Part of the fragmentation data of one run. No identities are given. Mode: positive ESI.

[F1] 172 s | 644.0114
strong (>30%): 644.0087
medium (5-30%): 319.0584 337.0350 381.1410 382.9995 449.4814 540.0322 574.9686 602.0314 640.9969

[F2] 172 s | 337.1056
strong (>30%): 337.1051
medium (5-30%): 209.9715 234.0462 257.0761 279.1197 279.9511 291.0716 295.0592 303.2385 331.2067

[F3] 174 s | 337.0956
strong (>30%): 83.0847 117.9946 154.9414 164.0694 227.0407 232.9099 265.0744 275.1450 277.1250 304.9925

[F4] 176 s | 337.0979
strong (>30%): 136.0784 136.0951 191.1515 208.0094 223.9709 298.1010 306.1543 313.9161 322.1266 330.9119

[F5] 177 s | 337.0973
strong (>30%): 337.1021
medium (5-30%): 122.0951 155.1651 158.9953 170.0156 189.0347 217.9930 243.1155 254.9445 335.1886

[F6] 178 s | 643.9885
strong (>30%): 242.1153 244.1245 415.1134 461.9694 470.0702 542.9391 559.0713 584.0154 602.0143 640.9952

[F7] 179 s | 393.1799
strong (>30%): 226.1229 271.1207 272.1282 393.1819
medium (5-30%): 152.0617 212.1064 224.1099 270.1285 338.6761 369.0199

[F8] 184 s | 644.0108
strong (>30%): 130.0509 337.2014 378.9346 434.8306 452.3997 541.7225 570.6196 630.9708 641.0127 641.5198

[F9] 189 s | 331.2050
strong (>30%): 331.2080
medium (5-30%): 85.0647 236.0518 240.0519 263.9966 273.0603 301.1030 302.9029 310.0777 329.1890

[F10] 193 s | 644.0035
strong (>30%): 309.9209 439.0949 544.0099 574.8848 585.8196 641.0057 642.0179
medium (5-30%): 163.0067 362.4142 621.5876

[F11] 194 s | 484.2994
strong (>30%): 484.3011
medium (5-30%): 112.0841 243.0549 243.0865 259.1616 337.1020 378.1372 379.1599 433.4841 456.9975

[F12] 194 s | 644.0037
strong (>30%): 644.0110
medium (5-30%): 181.0596 334.1837 474.4282 602.0182 602.0596 602.9794 613.6962 640.4136 641.0045

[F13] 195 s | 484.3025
strong (>30%): 243.0868 378.1508 379.1577 484.2988
medium (5-30%): 134.9436 198.0639 216.0756 245.0865 420.2854 435.2990

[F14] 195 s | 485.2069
strong (>30%): 243.0859 378.1532
medium (5-30%): 110.0673 243.1143 244.0937 270.9213 379.1508 430.1047 433.4397 467.3077

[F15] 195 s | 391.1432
strong (>30%): 313.1042 355.1169
medium (5-30%): 211.0745 271.0949 281.0832 314.1110 356.1195 357.1161 373.1200 374.1319

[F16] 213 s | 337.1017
strong (>30%): 337.1032
medium (5-30%): 86.0937 116.0700 125.0818 211.0907 229.1379 263.0200 277.0385 302.1677 335.1763

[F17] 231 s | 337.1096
strong (>30%): 337.1049
medium (5-30%): 126.0912 229.0709 235.1290 237.0730 249.9350 307.0179 307.9507 319.1983 335.2164

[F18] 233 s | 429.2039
strong (>30%): 304.1183 429.2065
medium (5-30%): 160.0758 212.1957 246.0767 303.1016 305.1169 322.0902 334.3867 414.3281

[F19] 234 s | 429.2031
strong (>30%): 304.1167 429.2020
medium (5-30%): 220.0989 246.0806 247.0903 255.2300 291.1276 305.1233 403.2038 414.3340

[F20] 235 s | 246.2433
strong (>30%): 246.2455
medium (5-30%): 102.0902 109.1027 126.1184 175.1077 184.9209 189.1669 190.0619 224.1028 228.2321

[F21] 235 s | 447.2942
strong (>30%): 447.2954
medium (5-30%): 114.9858 193.1195 239.1903 273.2211 403.1995 428.5167 431.3402 432.2421 439.1901

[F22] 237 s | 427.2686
strong (>30%): 427.2648
medium (5-30%): 197.9486 305.0044 306.1467 334.8912 338.9510 368.0341 385.1935 414.3443 417.1125

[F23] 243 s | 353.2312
strong (>30%): 353.2314
medium (5-30%): 114.0747 225.1516 245.1364 248.1245 248.1902 260.9035 264.0206 277.0734 298.2045

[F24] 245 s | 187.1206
strong (>30%): 187.1200
medium (5-30%): 89.9411 98.9923 129.9751 132.9549 140.0191 153.0045 153.9639 154.0084 163.1172

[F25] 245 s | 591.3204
strong (>30%): 343.1669 466.2366 589.3008 591.3156
medium (5-30%): 303.1700 344.1687 346.1886 435.1586 464.2160 470.2597

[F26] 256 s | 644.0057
strong (>30%): 644.0098
medium (5-30%): 265.2631 333.1528 339.2219 522.0027 562.5297 582.0261 595.3652 641.0376 641.4915

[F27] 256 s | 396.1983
strong (>30%): 289.1548
medium (5-30%): 229.1333 230.1365 271.1467 273.1485 288.1453 290.1603 337.2031 376.9983 396.1978

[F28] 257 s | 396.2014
strong (>30%): 289.1555
medium (5-30%): 107.0471 229.1348 230.1351 290.1565 394.1871 396.2026
weak (<5%): 152.0698 174.0905 319.1541

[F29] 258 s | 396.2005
strong (>30%): 229.1343 289.1549
medium (5-30%): 107.0476 271.1423 290.1592 396.1977
weak (<5%): 272.1489 394.1894

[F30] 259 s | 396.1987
strong (>30%): 229.1360 289.1526
medium (5-30%): 107.0464 152.0638 230.1349 271.1263 290.1514 291.1622 335.1678 396.1938

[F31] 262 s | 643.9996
strong (>30%): 88.0473 220.0357 243.1615 265.2697 527.0075 539.0283 589.0701 602.0165 629.3745 640.9975

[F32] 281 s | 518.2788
strong (>30%): 413.2356 431.2462 449.2522 467.2676 468.2764 495.2679
medium (5-30%): 414.2401 432.2509 450.2594 496.2631

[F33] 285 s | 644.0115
strong (>30%): 644.0105
medium (5-30%): 172.2122 427.0891 471.0094 502.0569 517.4220 585.1558 594.6136 628.1667 641.0092

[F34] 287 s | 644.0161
strong (>30%): 644.0136
medium (5-30%): 99.9853 161.1435 175.1616 512.3787 548.2409 602.0232 625.0374 630.1611 641.0060

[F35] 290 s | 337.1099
strong (>30%): 337.1051
medium (5-30%): 169.0863 222.9945 286.0007 289.1531 290.0950 293.1301 304.9504 331.2120 335.2183

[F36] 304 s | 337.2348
strong (>30%): 337.2326
medium (5-30%): 149.0594 158.9330 160.0842 247.0885 248.0908 312.9479 317.2101 320.1172 335.0937

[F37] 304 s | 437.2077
strong (>30%): 119.0000 189.1284 203.0403 281.2176 341.1160 369.1136 409.1682 410.6663 411.4560 433.0254

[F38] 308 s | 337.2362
strong (>30%): 337.2342
medium (5-30%): 99.1239 108.0210 139.0751 148.0401 170.9693 201.0298 290.2013 293.2022 313.2064

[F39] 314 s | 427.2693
strong (>30%): 285.2444
medium (5-30%): 149.0533 254.2459 285.2167 286.2426 349.0235 365.2104 385.7539 391.9710 423.0782

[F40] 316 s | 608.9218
strong (>30%): 357.2797 413.2312 431.2397 449.2603 599.9113 608.9237
medium (5-30%): 358.2893 412.2492 467.2656 599.4238

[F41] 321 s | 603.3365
strong (>30%): 188.0928 299.2597 518.2952 566.3041 584.3230
medium (5-30%): 165.0885 189.0954 221.0402 341.3116 603.3323

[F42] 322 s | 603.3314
strong (>30%): 188.0914 299.2597 341.3058 518.2866 566.3121 584.3169
medium (5-30%): 122.0625 152.0732 300.2623 585.3215

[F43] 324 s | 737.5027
strong (>30%): 737.5043
medium (5-30%): 160.9672 574.6888 609.8510
weak (<5%): 134.9252 306.1466 411.9806 611.2525 639.2869 694.0158

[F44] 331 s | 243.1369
strong (>30%): 243.1357
medium (5-30%): 117.9870 134.0101 172.9538 192.9753 218.0430 232.9268
weak (<5%): 156.0739 227.1338

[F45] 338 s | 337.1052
strong (>30%): 337.1022
medium (5-30%): 83.0860 179.0826 195.1223 199.9723 238.1826 277.1190 278.0483 305.1281 335.2226

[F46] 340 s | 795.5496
strong (>30%): 795.5495
medium (5-30%): 184.0760 538.5258
weak (<5%): 127.0083 280.0516 478.2330 524.2364 614.6711 694.7505 773.0194

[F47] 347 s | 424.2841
strong (>30%): 149.0989 252.2715 253.2747 270.2801 284.7342 371.2065 381.2444 394.1671 401.1937 406.2689

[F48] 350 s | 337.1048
strong (>30%): 337.1053
medium (5-30%): 125.0645 192.9938 259.1848 272.7354 295.0755 300.0691 304.0677 314.9372 331.2144

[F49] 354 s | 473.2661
strong (>30%): 433.2333
medium (5-30%): 120.9673 176.9907 195.0046 313.2748 415.2173 434.2307 449.1985 451.7470 467.2107

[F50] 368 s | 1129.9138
strong (>30%): 359.2991
medium (5-30%): 195.1411 341.2904 360.3022 735.5964 753.6141 754.6161
weak (<5%): 263.2067 736.6069 755.6164

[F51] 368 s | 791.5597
strong (>30%): 415.2559 433.2673 451.2794 791.5598
medium (5-30%): 184.0774 359.2954 397.2482 416.2598 434.2693 452.2829

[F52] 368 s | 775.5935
strong (>30%): 399.2941
medium (5-30%): 359.2983 360.2994 400.2935 401.2937 415.2576 433.2674 755.5488
weak (<5%): 736.5714 773.5424

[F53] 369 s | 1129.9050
strong (>30%): 359.3003
medium (5-30%): 126.0058 163.1471 209.1547 360.2964 753.6156 754.5756 754.6163 1129.9202
weak (<5%): 748.9280

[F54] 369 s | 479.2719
strong (>30%): 339.2918
medium (5-30%): 216.0647 308.2992 314.2785 339.2550 340.3077 451.2706 456.3100 462.3012 477.2758

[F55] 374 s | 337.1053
strong (>30%): 337.1046
medium (5-30%): 135.0048 164.9634 193.1089 217.0764 253.2100 296.1432 316.1782 318.8633 319.3088

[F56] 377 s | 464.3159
strong (>30%): 292.3011 464.3211
medium (5-30%): 142.0257 155.0089 173.0226 274.1010 293.3027 296.0956 327.2913 390.2740

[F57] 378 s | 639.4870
strong (>30%): 339.2208 357.2321 375.2424 639.4873
medium (5-30%): 321.2111 322.2129 340.2246 358.2328 376.2472
weak (<5%): 341.2269

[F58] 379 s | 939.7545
strong (>30%): 339.2214 357.2321 639.4885 640.4919
medium (5-30%): 321.2111 340.2245 345.2386 358.2357 375.2421 641.4922

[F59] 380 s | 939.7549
strong (>30%): 339.2212 357.2316 639.4876 640.4908
medium (5-30%): 321.2110 340.2234 345.2376 358.2355 375.2417 641.4909

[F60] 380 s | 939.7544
strong (>30%): 339.2205 357.2317 639.4878 640.4913
medium (5-30%): 321.2114 340.2242 345.2361 358.2333 375.2414 641.4895

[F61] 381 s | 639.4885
strong (>30%): 339.2220 357.2317 375.2416 639.4901
medium (5-30%): 321.2114 340.2274 358.2361 376.2455

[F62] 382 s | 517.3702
strong (>30%): 517.3707
medium (5-30%): 104.1078 184.0754 459.2490 504.3513
weak (<5%): 166.0664 257.1348 339.2203 456.5511 500.1083

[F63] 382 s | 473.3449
strong (>30%): 473.3446
medium (5-30%): 95.0868 146.1160 158.0708 281.0039 299.1297 299.2614 301.2573 433.2345 461.0866

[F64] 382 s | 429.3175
strong (>30%): 429.3187
medium (5-30%): 252.1368 265.2490 339.2264 340.2225 356.1728 358.2310 375.2423 427.3254 427.3548

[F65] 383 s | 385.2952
strong (>30%): 385.2914
medium (5-30%): 229.1491 264.1274 320.0088 326.1299 339.2203 353.2223 354.2224 357.2325 361.0331

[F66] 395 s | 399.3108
strong (>30%): 317.1970 399.3086
medium (5-30%): 82.9429 86.0950 147.0882 197.1462 317.1547 339.2487 340.2623 355.2180

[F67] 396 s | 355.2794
strong (>30%): 355.2810
medium (5-30%): 112.0274 242.8192 265.2548 313.2953 317.1976 331.3056 334.1694 336.2393 336.7324

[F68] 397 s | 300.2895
strong (>30%): 300.2929
medium (5-30%): 85.1038 283.2660
weak (<5%): 84.0878 210.9694 238.9170 240.0903 244.0974 284.2714 298.3126

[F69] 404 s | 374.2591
strong (>30%): 337.2047 374.2581
medium (5-30%): 149.0135 197.1220 206.1257 263.2350 338.2076
weak (<5%): 319.1939 337.2765 355.2104

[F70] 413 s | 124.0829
strong (>30%): 107.0598 116.9720

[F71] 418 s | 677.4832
strong (>30%): 536.5404 538.5250 677.4904
medium (5-30%): 140.9109 292.2595 518.1564 518.5389 537.4922 537.5397 539.5176

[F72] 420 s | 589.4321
strong (>30%): 589.4309
medium (5-30%): 164.0619 299.1398 311.1604 344.1760 423.2677 437.3484
weak (<5%): 155.1127 429.1822 534.1142

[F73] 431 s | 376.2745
strong (>30%): 376.2766
medium (5-30%): 95.0831 97.0979 111.1189 150.8165 266.2576 321.2056 339.2238 339.2899 357.2313

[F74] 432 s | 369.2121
strong (>30%): 124.9939 195.1391 201.1609 205.9315 235.1674 268.2746 310.6752 318.1695 325.2115 352.2944

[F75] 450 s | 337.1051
strong (>30%): 337.1052
medium (5-30%): 80.9454 94.0720 198.8593 262.1118 289.1134 326.9124
weak (<5%): 228.2773 292.1982 303.2887

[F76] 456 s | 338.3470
strong (>30%): 83.0695 137.0807 169.0470 254.2527 321.2708 328.0965 338.3471
medium (5-30%): 141.9929 303.2953 321.3214

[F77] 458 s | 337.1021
strong (>30%): 337.1051
medium (5-30%): 80.9466 144.9852 156.9752 174.9870 181.0572 189.0120 275.2285 277.1497 321.3271

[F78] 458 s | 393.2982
strong (>30%): 393.2994
medium (5-30%): 120.9846 213.0525 234.8983 251.1935 257.0942 276.1038 327.0449 349.1863 391.3304

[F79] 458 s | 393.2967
strong (>30%): 393.2977
medium (5-30%): 184.0724 391.3357
weak (<5%): 95.0789 184.0453 255.2132 278.8338 305.2422 347.2133 353.2891

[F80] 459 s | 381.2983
strong (>30%): 381.2956
medium (5-30%): 109.1016 132.9943 189.0087 193.0310 217.0304 315.2509 339.2202 345.2404 360.2377

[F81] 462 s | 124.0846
strong (>30%): 124.0867
medium (5-30%): 83.0603 97.0713 116.9729
weak (<5%): 107.0623

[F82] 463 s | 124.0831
strong (>30%): 95.0872 116.9737

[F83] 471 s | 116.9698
strong (>30%): 92.9467
medium (5-30%): 74.9356 88.0754 102.9378

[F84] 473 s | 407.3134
strong (>30%): 407.3126
medium (5-30%): 96.9252 127.0887 155.0058 184.0740 184.8865 341.8835 352.2888 381.3260 405.3391

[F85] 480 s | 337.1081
strong (>30%): 80.9489 176.9761 184.8846 213.1173 244.1937 248.0691 317.2894 321.3259 335.3123
medium (5-30%): 123.0902

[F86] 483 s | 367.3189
strong (>30%): 367.3183
medium (5-30%): 121.0575 123.0451 179.1030 202.1039 261.1349 293.2181 326.8865 358.8102 365.0840

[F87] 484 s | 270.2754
strong (>30%): 270.2788
medium (5-30%): 83.0847 190.1339 219.8000 227.2563 228.1598 254.9374
weak (<5%): 142.9355 254.9920

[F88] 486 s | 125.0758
strong (>30%): 83.0562 101.9464 115.9637 116.9747

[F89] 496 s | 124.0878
strong (>30%): 124.0861
weak (<5%): 83.0553

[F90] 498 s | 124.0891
strong (>30%): 124.0866
weak (<5%): 83.0578 115.9694 116.9719

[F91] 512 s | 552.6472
strong (>30%): 550.6292
medium (5-30%): 190.8993 550.5029 550.7054 552.6473
weak (<5%): 138.1277 184.0911 284.8184 299.3056 300.3548

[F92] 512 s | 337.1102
strong (>30%): 337.1064
medium (5-30%): 80.9469 132.9888 200.9606
weak (<5%): 158.1250 184.8926 308.9023 318.3242 326.9928 335.2073

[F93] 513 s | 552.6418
strong (>30%): 550.6279
medium (5-30%): 161.0237 184.8893 185.8939 190.9017 216.9335 298.3448 533.1014 547.3310 550.3503

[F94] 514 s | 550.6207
strong (>30%): 194.1559 241.2677 299.3446 345.1816 374.9891 416.7707 438.7685 533.4324 533.4791 547.3513

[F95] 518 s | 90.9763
strong (>30%): 88.0016
medium (5-30%): 88.5024

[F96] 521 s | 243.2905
strong (>30%): 126.0576 137.1122 160.8803 167.9983 182.9044 184.8916 216.1216 228.8979 230.8593 233.8871

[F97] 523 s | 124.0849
strong (>30%): 124.0863
medium (5-30%): 116.9730
weak (<5%): 83.0591 85.0795 115.9655

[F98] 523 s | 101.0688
strong (>30%): 101.0699
medium (5-30%): 89.0024 98.0124

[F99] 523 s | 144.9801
strong (>30%): 121.9654
medium (5-30%): 123.9638 131.9619 144.9837
weak (<5%): 122.9681

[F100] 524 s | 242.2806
strong (>30%): 85.0986 99.1236 196.1014 225.9065

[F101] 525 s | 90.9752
strong (>30%): 79.9921 88.0031 88.5019

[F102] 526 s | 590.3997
strong (>30%): 587.5475 588.5533 590.3989
medium (5-30%): 132.9875 184.8887 264.2653 284.8128 302.2029 346.7892 352.8051

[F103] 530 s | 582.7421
strong (>30%): 80.9469 99.0821 157.1011 175.1318 184.8892 190.9101 215.1391 380.2190 469.7167 516.9871

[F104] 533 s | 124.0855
strong (>30%): 124.0865
weak (<5%): 82.0666 83.0598 102.9634 110.0901 115.9608 119.9536

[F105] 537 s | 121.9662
strong (>30%): 121.9664 122.0939
medium (5-30%): 122.0725

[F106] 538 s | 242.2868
strong (>30%): 242.2832
medium (5-30%): 85.1019 141.1696 189.9484
weak (<5%): 99.1162 116.9667 148.1104

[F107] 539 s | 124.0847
strong (>30%): 124.0864
weak (<5%): 83.0588 84.0327 85.1061 107.0621 108.0596 115.9623

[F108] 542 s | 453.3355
strong (>30%): 187.0377 453.3317
medium (5-30%): 80.9462 90.9766 130.0307 184.8903 188.0425 205.0400 226.9704 327.8821

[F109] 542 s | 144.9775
strong (>30%): 121.9657
medium (5-30%): 131.9598

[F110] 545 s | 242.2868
strong (>30%): 242.2831
medium (5-30%): 154.9893 175.0379
weak (<5%): 174.0061 184.8869 239.7609

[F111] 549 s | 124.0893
strong (>30%): 124.0873
weak (<5%): 80.0062 83.0472 83.0590 116.9704

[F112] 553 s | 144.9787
strong (>30%): 121.9653
medium (5-30%): 123.9670 131.9623 144.9817

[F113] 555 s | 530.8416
strong (>30%): 226.9531
medium (5-30%): 90.9756 106.9630 128.9535 158.9702 191.9025 271.2918 302.1353 381.8045 461.0413

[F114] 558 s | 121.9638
strong (>30%): 121.9659
medium (5-30%): 121.9490 122.0987
weak (<5%): 120.9876

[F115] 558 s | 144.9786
strong (>30%): 121.9655
medium (5-30%): 131.9634

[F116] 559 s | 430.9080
strong (>30%): 90.9764 226.9536
medium (5-30%): 111.0867 158.9628 165.0908 167.0708 184.8929 250.8924 320.8616 429.3653

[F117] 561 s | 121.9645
strong (>30%): 121.9650 122.0961
medium (5-30%): 122.0657

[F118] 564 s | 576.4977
strong (>30%): 576.4910
medium (5-30%): 80.9428 184.8914 204.9700 216.9132 226.9490 270.9803 468.9676 533.9782 574.4994

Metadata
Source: Homo sapiens
Mass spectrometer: impact
Preparation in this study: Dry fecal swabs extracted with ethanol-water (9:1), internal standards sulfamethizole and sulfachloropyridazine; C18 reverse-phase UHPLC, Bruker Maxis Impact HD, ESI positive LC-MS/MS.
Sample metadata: material: feces; clinical group: healthy; method: C18 reverse phase, ESI positive, Maxis Impact HD; extract: ethanol-water (9:1); time: day 24
Dataset: Malawi Legume Study
Repository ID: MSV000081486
